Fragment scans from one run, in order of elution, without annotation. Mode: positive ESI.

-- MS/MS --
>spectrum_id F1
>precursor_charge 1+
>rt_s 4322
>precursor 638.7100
mass | Rel. Int. %
----- | -----
352.6520 | 7
620.0446 | 100
621.1042 | 9

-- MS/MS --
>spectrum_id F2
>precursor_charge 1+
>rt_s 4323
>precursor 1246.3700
mass | Rel. Int. %
----- | -----
296.3310 | 11
297.3345 | 6
324.3618 | 9
325.3654 | 8
352.3934 | 20
353.3965 | 15
354.4002 | 3
590.6604 | 4
591.6614 | 8
608.6690 | 51
609.6727 | 97
610.6766 | 44
618.6901 | 2
619.6937 | 9
620.6979 | 3
636.7006 | 47
637.7047 | 100
638.7076 | 53

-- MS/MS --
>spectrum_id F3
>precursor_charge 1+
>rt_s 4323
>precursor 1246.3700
mass | Rel. Int. %
----- | -----
608.9362 | 50
609.9286 | 90
610.9234 | 38
636.9719 | 55
637.9662 | 100
638.9261 | 47
639.6937 | 3

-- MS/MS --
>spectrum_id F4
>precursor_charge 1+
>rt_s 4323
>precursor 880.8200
mass | Rel. Int. %
----- | -----
551.9014 | 5
552.7104 | 18
553.7227 | 20
577.7374 | 16
578.7422 | 69
579.7773 | 100
580.7600 | 63
581.7257 | 72
605.7509 | 20
606.8101 | 77
607.7723 | 82
608.5584 | 7
635.8929 | 6
665.9233 | 10
825.1648 | 6
862.2002 | 17
863.2288 | 26
864.0543 | 26

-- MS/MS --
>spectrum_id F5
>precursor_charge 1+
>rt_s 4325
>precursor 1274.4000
mass | Rel. Int. %
----- | -----
636.7001 | 50
637.7042 | 100
638.7073 | 50

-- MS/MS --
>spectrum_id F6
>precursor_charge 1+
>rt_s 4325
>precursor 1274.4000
mass | Rel. Int. %
----- | -----
636.9518 | 58
637.9033 | 100
638.8723 | 42

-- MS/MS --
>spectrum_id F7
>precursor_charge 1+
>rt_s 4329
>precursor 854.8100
mass | Rel. Int. %
----- | -----
524.7065 | 2
551.7107 | 22
552.7130 | 66
553.7053 | 73
554.4553 | 2
579.7709 | 25
580.7654 | 100
581.7543 | 100
608.8807 | 3
609.8123 | 4
836.1473 | 3
837.1190 | 5

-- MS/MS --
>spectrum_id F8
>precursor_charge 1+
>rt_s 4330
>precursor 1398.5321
mass | Rel. Int. %
----- | -----
506.5652 | 4
636.6999 | 12
637.7039 | 10
762.8416 | 87
763.8443 | 100

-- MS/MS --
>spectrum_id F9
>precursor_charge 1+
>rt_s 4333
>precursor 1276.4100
mass | Rel. Int. %
----- | -----
325.3645 | 2
353.3972 | 2
636.7004 | 17
637.7045 | 67
638.7076 | 100
639.7108 | 66
640.7141 | 17

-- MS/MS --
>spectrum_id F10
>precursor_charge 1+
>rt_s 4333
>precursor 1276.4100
mass | Rel. Int. %
----- | -----
636.9320 | 17
637.9260 | 66
638.9242 | 100
639.9113 | 61
640.9170 | 14

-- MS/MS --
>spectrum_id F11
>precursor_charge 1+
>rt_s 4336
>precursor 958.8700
mass | Rel. Int. %
----- | -----
602.7272 | 12
603.7426 | 16
604.7471 | 25
605.7532 | 15
629.8302 | 11
630.7902 | 28
631.7935 | 27
632.7758 | 29
633.7927 | 18
657.8505 | 27
658.8193 | 78
659.8253 | 59
660.9001 | 16
661.9149 | 11
686.8550 | 9
924.1232 | 13
941.1853 | 68
942.1271 | 100

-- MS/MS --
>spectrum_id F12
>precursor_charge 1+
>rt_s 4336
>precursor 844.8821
mass | Rel. Int. %
----- | -----
184.2121 | 6
562.7543 | 3
588.7726 | 6
608.9199 | 100
609.8820 | 4
659.8467 | 24
787.1490 | 4
788.1071 | 4
789.0806 | 35
790.0898 | 4
792.1498 | 5
803.2294 | 5
809.0646 | 7
810.2170 | 11
813.1249 | 5
826.4066 | 6
827.1571 | 92
828.2249 | 75

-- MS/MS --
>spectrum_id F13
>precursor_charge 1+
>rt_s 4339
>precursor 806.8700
mass | Rel. Int. %
----- | -----
506.8358 | 3
534.7900 | 2
550.8760 | 7
621.9968 | 3
682.8062 | 3
695.0104 | 2
719.8514 | 3
746.9347 | 2
750.9965 | 6
754.2164 | 4
770.8591 | 2
772.0839 | 31
773.0006 | 2
775.0486 | 3
777.4175 | 3
789.0833 | 45
790.0730 | 100
790.8685 | 7

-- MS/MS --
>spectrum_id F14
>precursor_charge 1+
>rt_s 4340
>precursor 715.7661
mass | Rel. Int. %
----- | -----
421.7059 | 6
435.6957 | 6
463.7021 | 8
474.7371 | 12
475.8383 | 6
477.6989 | 6
491.8191 | 6
505.7259 | 7
519.7205 | 8
533.9256 | 6
547.8787 | 11
561.8973 | 10
589.8562 | 9
631.9722 | 6
659.9811 | 6
697.0253 | 11
698.0144 | 100
698.8601 | 10

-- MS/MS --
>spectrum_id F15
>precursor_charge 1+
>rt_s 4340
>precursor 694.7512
mass | Rel. Int. %
----- | -----
327.3307 | 71
328.3539 | 7
396.7949 | 7
520.7459 | 9
564.7935 | 13
596.9492 | 20
597.8878 | 10
606.8635 | 93
624.8254 | 7
634.7921 | 14
636.6763 | 19
638.8898 | 17
647.8171 | 8
648.9396 | 21
676.1610 | 29
676.8840 | 100
677.8666 | 94
678.5193 | 11

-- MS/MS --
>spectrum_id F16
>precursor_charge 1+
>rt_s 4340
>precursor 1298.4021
mass | Rel. Int. %
----- | -----
350.3786 | 3
352.3955 | 2
636.7004 | 93
644.7064 | 3
662.7159 | 100
694.5882 | 21
695.5920 | 25

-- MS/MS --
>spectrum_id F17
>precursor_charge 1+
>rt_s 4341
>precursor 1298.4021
mass | Rel. Int. %
----- | -----
636.9479 | 80
662.9637 | 100
663.6699 | 4
694.8376 | 15
695.8461 | 17

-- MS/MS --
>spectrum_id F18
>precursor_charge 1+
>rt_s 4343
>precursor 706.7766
mass | Rel. Int. %
----- | -----
184.1805 | 8
635.8835 | 10
646.9524 | 6
661.0579 | 5
663.9858 | 7
687.9884 | 11
689.0020 | 100
689.9894 | 99

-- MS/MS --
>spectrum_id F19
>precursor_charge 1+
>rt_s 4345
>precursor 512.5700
mass | Rel. Int. %
----- | -----
339.3793 | 2
340.3868 | 2
356.3879 | 20
357.3915 | 100
358.3947 | 100

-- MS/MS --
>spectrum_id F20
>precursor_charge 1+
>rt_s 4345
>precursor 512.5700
mass | Rel. Int. %
----- | -----
341.7726 | 3
352.8972 | 6
355.1363 | 2
359.0880 | 100
359.8290 | 19
368.6751 | 4
424.8491 | 6
425.4691 | 2
428.6948 | 2
436.3933 | 4
438.7701 | 2
451.8900 | 2
453.5456 | 3
455.4724 | 2
465.7854 | 2
494.7247 | 43

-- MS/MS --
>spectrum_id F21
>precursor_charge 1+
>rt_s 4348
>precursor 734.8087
mass | Rel. Int. %
----- | -----
716.1436 | 4
717.2834 | 28
717.9938 | 100

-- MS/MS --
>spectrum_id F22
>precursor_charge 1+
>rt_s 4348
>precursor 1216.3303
mass | Rel. Int. %
----- | -----
296.3315 | 3
297.3344 | 2
324.3609 | 4
352.3932 | 5
580.6383 | 99
581.6414 | 84
608.6688 | 90
609.6728 | 91
636.7002 | 96
637.7044 | 100

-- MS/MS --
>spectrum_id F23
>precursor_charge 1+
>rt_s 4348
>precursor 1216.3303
mass | Rel. Int. %
----- | -----
580.8612 | 81
581.8329 | 75
608.9167 | 80
609.9021 | 83
610.9551 | 2
636.9540 | 91
637.9238 | 100

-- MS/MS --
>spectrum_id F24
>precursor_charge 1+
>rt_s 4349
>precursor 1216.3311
mass | Rel. Int. %
----- | -----
296.3297 | 2
324.3624 | 2
352.3952 | 3
580.6386 | 94
590.6616 | 2
608.6691 | 88
636.7006 | 100

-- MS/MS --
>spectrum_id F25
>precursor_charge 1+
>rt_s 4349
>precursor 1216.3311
mass | Rel. Int. %
----- | -----
580.8561 | 83
608.8926 | 85
609.5059 | 5
636.9286 | 100
637.9259 | 2

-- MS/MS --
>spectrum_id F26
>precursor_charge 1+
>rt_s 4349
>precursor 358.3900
mass | Rel. Int. %
----- | -----
97.1012 | 3
339.3814 | 100
340.3847 | 14
358.3950 | 75

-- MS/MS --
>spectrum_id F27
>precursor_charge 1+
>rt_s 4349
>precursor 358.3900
mass | Rel. Int. %
----- | -----
126.8477 | 2
255.8138 | 3
258.2637 | 7
258.8976 | 3
278.1840 | 6
316.2198 | 4
323.6950 | 9
341.1368 | 100
341.8504 | 4
343.3628 | 3

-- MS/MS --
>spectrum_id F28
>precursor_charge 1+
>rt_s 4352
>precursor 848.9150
mass | Rel. Int. %
----- | -----
549.7019 | 24
551.7712 | 9
564.9217 | 9
567.0675 | 8
575.7704 | 17
577.7388 | 25
591.7957 | 8
592.8411 | 7
790.9177 | 7
792.9575 | 14
793.9420 | 11
796.1891 | 27
813.1676 | 7
814.1555 | 58
815.1577 | 8
830.3062 | 12
831.1715 | 92
832.0828 | 100

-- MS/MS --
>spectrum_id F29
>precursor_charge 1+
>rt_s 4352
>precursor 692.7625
mass | Rel. Int. %
----- | -----
510.6049 | 8
631.8948 | 7
646.9468 | 11
660.9206 | 8
674.9700 | 100
675.9175 | 93

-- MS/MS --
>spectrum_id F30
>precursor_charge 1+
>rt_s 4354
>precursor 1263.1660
mass | Rel. Int. %
----- | -----
562.0442 | 13
562.8248 | 13
626.4896 | 25
650.9745 | 26
652.1812 | 13
652.8250 | 100
680.8730 | 62
703.0786 | 18
709.0165 | 19
949.0458 | 17
997.3070 | 25
1105.5721 | 23
1151.5630 | 17
1175.5531 | 12
1204.0790 | 30
1205.4574 | 17
1244.9856 | 49
1245.7255 | 67

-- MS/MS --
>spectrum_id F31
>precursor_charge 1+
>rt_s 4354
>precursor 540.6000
mass | Rel. Int. %
----- | -----
106.9483 | 5
209.0857 | 4
276.1382 | 6
300.3254 | 36
301.3289 | 100
302.3319 | 53
312.7854 | 5
339.3789 | 8
340.3871 | 7
350.9868 | 4
367.4090 | 6
368.4118 | 5
400.9813 | 4
409.2919 | 4
427.4052 | 4
526.0776 | 4
532.2985 | 5
540.6079 | 24

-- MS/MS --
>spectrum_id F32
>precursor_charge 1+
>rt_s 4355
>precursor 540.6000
mass | Rel. Int. %
----- | -----
310.6630 | 12
328.6601 | 22
366.9283 | 27
367.6514 | 73
370.6581 | 21
384.6588 | 19
385.6810 | 100
409.8033 | 40
410.7695 | 13
452.8080 | 29
482.3443 | 22
484.4684 | 17
493.8048 | 27
494.7355 | 36
507.2925 | 17
521.7867 | 17
522.6512 | 78
523.6802 | 59

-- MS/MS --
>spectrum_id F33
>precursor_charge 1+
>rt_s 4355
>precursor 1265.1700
mass | Rel. Int. %
----- | -----
625.7166 | 7
638.7653 | 22
650.8392 | 8
652.8817 | 100
655.0192 | 10
678.8911 | 16
679.9099 | 8
680.8961 | 44
681.9183 | 9
682.8573 | 7
702.9020 | 6
983.7993 | 6
1059.4432 | 10
1205.5934 | 7
1207.6332 | 11
1221.7446 | 7
1247.4355 | 52
1249.7216 | 5

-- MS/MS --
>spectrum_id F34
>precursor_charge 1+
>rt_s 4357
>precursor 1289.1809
mass | Rel. Int. %
----- | -----
651.8988 | 14
680.8779 | 49
681.7365 | 31
687.8148 | 16
702.5059 | 19
705.0250 | 15
707.8856 | 28
729.3987 | 29
779.8094 | 16
1024.4186 | 37
1068.2960 | 15
1136.4690 | 16
1230.6418 | 35
1254.4293 | 22
1256.5547 | 20
1258.4899 | 17
1272.4838 | 100
1276.2039 | 21

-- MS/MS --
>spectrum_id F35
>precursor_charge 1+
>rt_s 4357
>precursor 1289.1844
mass | Rel. Int. %
----- | -----
587.7973 | 18
637.8854 | 18
651.9726 | 20
652.8555 | 40
653.8849 | 25
678.8181 | 15
680.8745 | 40
684.8943 | 18
711.9672 | 15
727.0995 | 13
727.8796 | 19
740.8640 | 24
922.5559 | 18
1127.5724 | 14
1215.4744 | 20
1226.7091 | 16
1229.5686 | 20
1271.5533 | 100

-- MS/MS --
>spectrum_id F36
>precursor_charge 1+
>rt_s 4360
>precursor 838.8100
mass | Rel. Int. %
----- | -----
537.7242 | 12
551.8500 | 14
564.8306 | 8
565.7573 | 42
579.6590 | 7
630.8506 | 7
651.9134 | 6
741.1913 | 7
751.6993 | 6
761.8718 | 20
779.1251 | 10
781.0497 | 16
783.0690 | 21
791.8861 | 36
807.1415 | 7
820.1191 | 6
821.0925 | 100
822.0500 | 35

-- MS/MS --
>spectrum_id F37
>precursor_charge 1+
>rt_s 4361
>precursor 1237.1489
mass | Rel. Int. %
----- | -----
624.7460 | 27
651.7781 | 34
652.9601 | 69
653.8716 | 55
678.0699 | 18
841.8512 | 15
1105.3611 | 12
1150.6288 | 33
1176.6144 | 13
1178.7335 | 51
1182.4351 | 12
1192.6348 | 14
1201.4980 | 12
1206.7677 | 20
1209.6322 | 12
1219.6669 | 26
1220.5477 | 100
1221.5875 | 13

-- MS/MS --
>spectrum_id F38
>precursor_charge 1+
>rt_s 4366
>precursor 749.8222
mass | Rel. Int. %
----- | -----
356.6580 | 13
381.6846 | 5
565.9252 | 4
690.3291 | 3
692.0366 | 4
693.9142 | 3
714.1091 | 4
717.9249 | 4
731.1027 | 25
732.1595 | 78
733.0399 | 100

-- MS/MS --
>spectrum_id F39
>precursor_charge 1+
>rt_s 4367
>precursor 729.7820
mass | Rel. Int. %
----- | -----
460.6657 | 10
463.7702 | 9
491.7513 | 9
519.7718 | 8
533.6965 | 8
547.8593 | 9
561.8160 | 11
575.7804 | 10
589.8038 | 10
603.9513 | 10
631.8929 | 10
645.9313 | 11
659.9109 | 10
673.9946 | 13
703.1112 | 9
711.1239 | 16
711.9883 | 100
712.8281 | 9

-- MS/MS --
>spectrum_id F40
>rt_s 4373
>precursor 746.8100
mass | Rel. Int. %
----- | -----
422.6925 | 3
506.7697 | 4
564.8792 | 100
565.6498 | 5
603.7944 | 3
605.7822 | 28
646.9415 | 4
686.8361 | 4
688.8881 | 5
701.0345 | 4
711.0762 | 8
712.1346 | 12
717.0730 | 4
719.0709 | 3
728.4274 | 14
729.0702 | 60
730.0455 | 91
731.0856 | 3

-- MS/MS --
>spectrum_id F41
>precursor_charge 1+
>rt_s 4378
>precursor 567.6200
mass | Rel. Int. %
----- | -----
436.6815 | 100
437.6724 | 33
438.6638 | 12
478.7497 | 46
479.7344 | 16
548.8578 | 12
549.7886 | 7

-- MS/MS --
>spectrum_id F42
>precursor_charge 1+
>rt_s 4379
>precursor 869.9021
mass | Rel. Int. %
----- | -----
393.4821 | 3
449.6609 | 3
477.7349 | 3
519.7214 | 4
533.7609 | 3
547.7980 | 3
561.7626 | 4
729.8704 | 4
786.0890 | 5
810.1917 | 4
812.2075 | 8
814.1742 | 5
824.1779 | 4
828.2555 | 4
834.1641 | 10
851.3184 | 11
852.1699 | 100
853.0878 | 4

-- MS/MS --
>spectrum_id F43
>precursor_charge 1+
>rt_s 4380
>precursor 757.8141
mass | Rel. Int. %
----- | -----
477.6987 | 10
503.2638 | 7
505.7024 | 12
516.7572 | 9
519.7480 | 9
547.8438 | 12
561.8730 | 10
575.8858 | 9
589.8010 | 11
603.8547 | 10
618.0380 | 8
631.9414 | 10
645.9058 | 10
660.0349 | 8
674.0120 | 10
738.8879 | 8
740.0277 | 100
740.9481 | 8

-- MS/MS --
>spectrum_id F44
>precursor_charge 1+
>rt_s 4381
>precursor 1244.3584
mass | Rel. Int. %
----- | -----
352.3933 | 4
580.6384 | 15
608.6691 | 95
636.7004 | 100
664.7316 | 17

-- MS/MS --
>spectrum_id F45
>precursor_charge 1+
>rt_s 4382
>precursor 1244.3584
mass | Rel. Int. %
----- | -----
580.8368 | 14
608.8576 | 89
609.5388 | 4
636.8906 | 100
637.9675 | 2
664.9148 | 19

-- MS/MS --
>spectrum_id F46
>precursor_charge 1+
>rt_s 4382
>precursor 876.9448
mass | Rel. Int. %
----- | -----
203.2361 | 5
519.7230 | 4
520.7902 | 5
575.8557 | 12
576.9307 | 13
577.7771 | 55
579.9125 | 4
603.7384 | 17
605.8100 | 7
816.0990 | 5
821.2739 | 6
824.2594 | 12
841.1616 | 10
842.1884 | 100
843.1823 | 6
858.2234 | 18
859.2429 | 49
860.1647 | 71

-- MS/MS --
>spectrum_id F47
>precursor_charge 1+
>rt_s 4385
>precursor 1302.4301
mass | Rel. Int. %
----- | -----
352.3932 | 5
353.3962 | 4
636.7001 | 50
637.7043 | 94
638.7076 | 47
664.7311 | 50
665.7352 | 100
666.7387 | 52

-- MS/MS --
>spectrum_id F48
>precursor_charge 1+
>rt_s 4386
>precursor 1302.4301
mass | Rel. Int. %
----- | -----
636.9270 | 59
637.9303 | 89
638.9194 | 39
664.9874 | 59
665.9684 | 100
666.9572 | 47

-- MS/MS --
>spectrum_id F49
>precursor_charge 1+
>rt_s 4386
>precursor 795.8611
mass | Rel. Int. %
----- | -----
132.1383 | 16
352.3936 | 14
646.7218 | 7
664.7323 | 100

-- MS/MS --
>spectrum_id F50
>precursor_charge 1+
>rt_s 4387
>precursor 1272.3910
mass | Rel. Int. %
----- | -----
296.3307 | 2
352.3932 | 8
353.3960 | 3
590.6599 | 2
608.6688 | 94
609.6725 | 80
636.6997 | 31
637.7044 | 31
664.7313 | 91
665.7355 | 100

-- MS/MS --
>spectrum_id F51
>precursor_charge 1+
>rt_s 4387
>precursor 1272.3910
mass | Rel. Int. %
----- | -----
590.8262 | 2
608.8854 | 96
609.8702 | 76
610.7851 | 2
636.9058 | 31
637.9054 | 29
664.9489 | 98
665.9116 | 100
666.6042 | 4

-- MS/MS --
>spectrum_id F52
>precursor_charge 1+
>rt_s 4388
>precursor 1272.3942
mass | Rel. Int. %
----- | -----
352.3932 | 5
608.6693 | 98
636.7006 | 31
646.7192 | 2
664.7318 | 100

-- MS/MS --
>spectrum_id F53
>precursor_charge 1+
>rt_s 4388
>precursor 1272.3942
mass | Rel. Int. %
----- | -----
608.8742 | 82
636.9209 | 27
664.9321 | 100
665.6918 | 4

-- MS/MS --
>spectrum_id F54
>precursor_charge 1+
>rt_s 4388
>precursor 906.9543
mass | Rel. Int. %
----- | -----
356.3641 | 9
521.7604 | 9
551.8758 | 10
577.7103 | 10
605.8248 | 60
606.9274 | 10
607.7156 | 33
633.8423 | 19
635.8669 | 10
663.8998 | 12
836.1443 | 9
842.2091 | 22
854.2157 | 14
871.1558 | 13
872.2358 | 41
888.2567 | 14
889.1681 | 100
890.1210 | 25

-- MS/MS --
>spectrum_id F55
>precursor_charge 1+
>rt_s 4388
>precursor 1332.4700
mass | Rel. Int. %
----- | -----
352.3933 | 16
353.3964 | 25
354.3997 | 14
355.4068 | 2
357.3938 | 2
647.7238 | 8
648.7280 | 10
649.7349 | 5
664.7308 | 17
665.7353 | 65
666.7386 | 100
667.7417 | 66
668.7457 | 17

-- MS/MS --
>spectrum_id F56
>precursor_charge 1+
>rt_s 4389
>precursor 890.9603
mass | Rel. Int. %
----- | -----
109.0078 | 1
123.1170 | 2
186.9181 | 1
217.1211 | 4
229.7452 | 1
294.2375 | 1
308.8786 | 1
320.6606 | 1
352.3939 | 2
415.0455 | 1
423.2643 | 1
475.1473 | 2
872.9520 | 5
890.9655 | 100

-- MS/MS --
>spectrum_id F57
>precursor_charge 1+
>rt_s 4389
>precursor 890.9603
mass | Rel. Int. %
----- | -----
535.8047 | 5
563.7321 | 29
567.9002 | 5
589.8308 | 5
590.9025 | 6
591.7836 | 36
605.9637 | 8
617.9106 | 21
622.9482 | 5
632.9290 | 5
633.8367 | 6
835.1595 | 6
838.3589 | 9
855.2571 | 5
856.2620 | 54
872.5206 | 30
873.2656 | 61
874.1534 | 100

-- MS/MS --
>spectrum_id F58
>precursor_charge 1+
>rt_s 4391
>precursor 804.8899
mass | Rel. Int. %
----- | -----
254.2845 | 1
282.3156 | 1
296.3313 | 3
352.3931 | 2
478.5338 | 1
492.5502 | 11
496.5451 | 1
506.5656 | 1
520.5814 | 5
534.5972 | 4
538.5906 | 2
548.6123 | 16
552.6069 | 2
562.6286 | 6
576.6445 | 4
590.6600 | 8
786.8788 | 14
804.8895 | 100

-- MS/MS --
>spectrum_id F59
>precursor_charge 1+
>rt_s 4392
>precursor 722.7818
mass | Rel. Int. %
----- | -----
97.1010 | 26
133.0854 | 31
184.0731 | 54
282.3248 | 25
296.3297 | 21
300.3272 | 50
304.8729 | 23
338.3768 | 56
339.3770 | 32
354.3690 | 33
356.3884 | 100
433.7795 | 24
594.6566 | 62
624.6447 | 50
625.6524 | 28
629.8116 | 30
666.5008 | 21
666.6549 | 79

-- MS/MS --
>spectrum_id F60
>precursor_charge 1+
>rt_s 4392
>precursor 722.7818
mass | Rel. Int. %
----- | -----
591.9113 | 9
592.8699 | 13
594.9156 | 26
609.8961 | 11
610.9277 | 9
625.9451 | 8
634.8879 | 10
663.0754 | 19
664.7268 | 9
666.9827 | 64
667.9307 | 17
676.9850 | 10
687.0039 | 9
691.0830 | 12
704.1353 | 38
705.1636 | 91
705.8713 | 100
706.8492 | 28

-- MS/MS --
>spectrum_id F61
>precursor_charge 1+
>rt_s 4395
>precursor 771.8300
mass | Rel. Int. %
----- | -----
463.7943 | 8
477.7230 | 7
505.7933 | 8
519.8285 | 14
533.8336 | 8
547.8214 | 11
561.8490 | 8
575.8754 | 9
589.8541 | 10
603.9124 | 11
617.9238 | 8
631.8904 | 11
645.9449 | 12
659.9843 | 9
673.9299 | 11
688.0286 | 8
716.0724 | 10
754.0103 | 100

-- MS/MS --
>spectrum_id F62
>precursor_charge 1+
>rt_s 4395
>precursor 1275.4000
mass | Rel. Int. %
----- | -----
608.8774 | 30
609.8665 | 84
610.8730 | 70
611.8725 | 23
636.9485 | 3
638.0210 | 8
638.9185 | 6
664.9875 | 30
665.9609 | 88
666.9596 | 100
667.9391 | 41

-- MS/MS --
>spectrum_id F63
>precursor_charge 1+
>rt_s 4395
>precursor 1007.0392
mass | Rel. Int. %
----- | -----
123.1169 | 2
131.0702 | 4
517.4028 | 3
629.5220 | 12
664.7305 | 3
665.7325 | 7
837.7265 | 2
838.7249 | 8
893.7850 | 14
894.7884 | 100
949.8423 | 4
950.8502 | 58
988.9812 | 3
1007.0452 | 44

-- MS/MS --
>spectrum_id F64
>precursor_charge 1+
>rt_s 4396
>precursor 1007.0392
mass | Rel. Int. %
----- | -----
629.7773 | 4
664.9911 | 2
665.9811 | 3
895.0726 | 12
950.1265 | 8
951.1317 | 100
951.9843 | 3
989.2578 | 4

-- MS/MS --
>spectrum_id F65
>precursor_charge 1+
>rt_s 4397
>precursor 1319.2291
mass | Rel. Int. %
----- | -----
288.1786 | 17
419.6637 | 21
531.6396 | 17
581.2009 | 21
588.9448 | 18
638.9152 | 18
668.9583 | 34
709.9244 | 58
710.7814 | 26
737.1664 | 17
737.9539 | 22
813.0437 | 16
928.0486 | 17
1260.6572 | 43
1261.5621 | 28
1301.4801 | 18
1302.4955 | 100
1303.5797 | 19

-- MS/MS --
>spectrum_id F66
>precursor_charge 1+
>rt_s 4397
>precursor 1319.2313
mass | Rel. Int. %
----- | -----
645.8812 | 28
652.1642 | 26
654.0138 | 46
654.8134 | 29
667.2235 | 99
667.9750 | 23
694.9359 | 55
708.8643 | 73
709.9182 | 25
714.8411 | 43
913.5026 | 21
917.8505 | 22
1205.4180 | 38
1207.7412 | 32
1261.7300 | 21
1262.6699 | 24
1300.8148 | 32
1301.8544 | 100

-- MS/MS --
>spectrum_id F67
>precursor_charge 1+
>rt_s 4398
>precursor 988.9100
mass | Rel. Int. %
----- | -----
576.7314 | 7
603.7732 | 26
604.7773 | 49
605.7874 | 19
631.8538 | 6
632.8369 | 15
633.8128 | 6
659.8816 | 8
660.8856 | 16
661.9022 | 9
687.9060 | 35
688.8883 | 100
689.8796 | 46
715.9932 | 6
716.9169 | 11
717.9181 | 6
971.2377 | 38
972.2036 | 29

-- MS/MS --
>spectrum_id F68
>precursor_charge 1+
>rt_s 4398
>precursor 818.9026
mass | Rel. Int. %
----- | -----
268.3001 | 2
296.3313 | 6
324.3626 | 2
506.5659 | 9
507.5691 | 3
534.5977 | 16
535.6005 | 6
538.5917 | 2
548.6130 | 3
562.6289 | 37
563.6318 | 14
566.6237 | 3
590.6603 | 9
591.6635 | 4
800.8959 | 15
801.8989 | 9
802.8997 | 1
818.9050 | 100

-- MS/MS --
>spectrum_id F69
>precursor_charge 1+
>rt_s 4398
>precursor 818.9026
mass | Rel. Int. %
----- | -----
506.8750 | 9
534.9166 | 19
562.9441 | 50
590.9958 | 12
801.2776 | 100
802.2704 | 18

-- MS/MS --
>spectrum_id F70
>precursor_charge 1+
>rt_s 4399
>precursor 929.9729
mass | Rel. Int. %
----- | -----
603.8668 | 4
618.9091 | 8
619.9772 | 6
629.7945 | 4
631.9052 | 8
647.0187 | 5
873.2640 | 5
874.1337 | 7
875.1602 | 6
886.2484 | 4
887.3243 | 7
895.3289 | 14
896.3040 | 16
897.2628 | 5
903.3705 | 4
912.5100 | 20
913.2733 | 100
914.3131 | 51

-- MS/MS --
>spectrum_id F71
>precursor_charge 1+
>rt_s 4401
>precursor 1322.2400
mass | Rel. Int. %
----- | -----
577.9041 | 8
682.0662 | 7
687.0002 | 7
691.3279 | 7
708.8746 | 15
709.8495 | 7
734.9047 | 28
736.0889 | 44
736.9919 | 63
737.9357 | 100
763.9011 | 7
766.0432 | 14
791.8247 | 10
813.8269 | 7
816.0017 | 8
1210.4740 | 7
1264.6908 | 15
1304.4709 | 57

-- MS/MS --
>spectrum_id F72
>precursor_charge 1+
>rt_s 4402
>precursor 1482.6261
mass | Rel. Int. %
----- | -----
562.6270 | 3
664.7316 | 12
665.7355 | 10
818.9041 | 79
819.9067 | 100

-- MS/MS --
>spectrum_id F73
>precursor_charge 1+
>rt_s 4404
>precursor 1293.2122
mass | Rel. Int. %
----- | -----
603.7333 | 10
638.8373 | 5
652.8556 | 14
666.7603 | 5
680.8280 | 35
692.3852 | 7
694.8876 | 9
708.8284 | 100
710.8800 | 6
734.9828 | 11
736.8817 | 5
761.0479 | 5
785.8800 | 5
914.9949 | 6
923.5293 | 5
1009.3376 | 6
1274.9105 | 9
1275.6812 | 42

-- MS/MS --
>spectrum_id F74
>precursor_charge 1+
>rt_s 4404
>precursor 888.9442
mass | Rel. Int. %
----- | -----
548.8344 | 5
563.8707 | 5
564.9889 | 5
566.9391 | 35
576.9567 | 4
594.9343 | 26
604.9131 | 26
622.9473 | 40
633.0145 | 5
651.0020 | 11
775.0656 | 5
776.2467 | 11
833.2583 | 6
836.0958 | 5
854.1998 | 46
855.2433 | 5
871.1702 | 100
872.1603 | 99

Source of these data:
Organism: Homo sapiens
MS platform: LTQ Orbitrap Velos
Study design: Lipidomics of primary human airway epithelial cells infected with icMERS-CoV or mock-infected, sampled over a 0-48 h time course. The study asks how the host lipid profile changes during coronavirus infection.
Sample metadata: treatment: mock infection; time: 24 h; method: lipidomics LC-MS/MS positive mode, HSS T3 column, LTQ Orbitrap Velos; material: primary human airway epithelial cells
Dataset: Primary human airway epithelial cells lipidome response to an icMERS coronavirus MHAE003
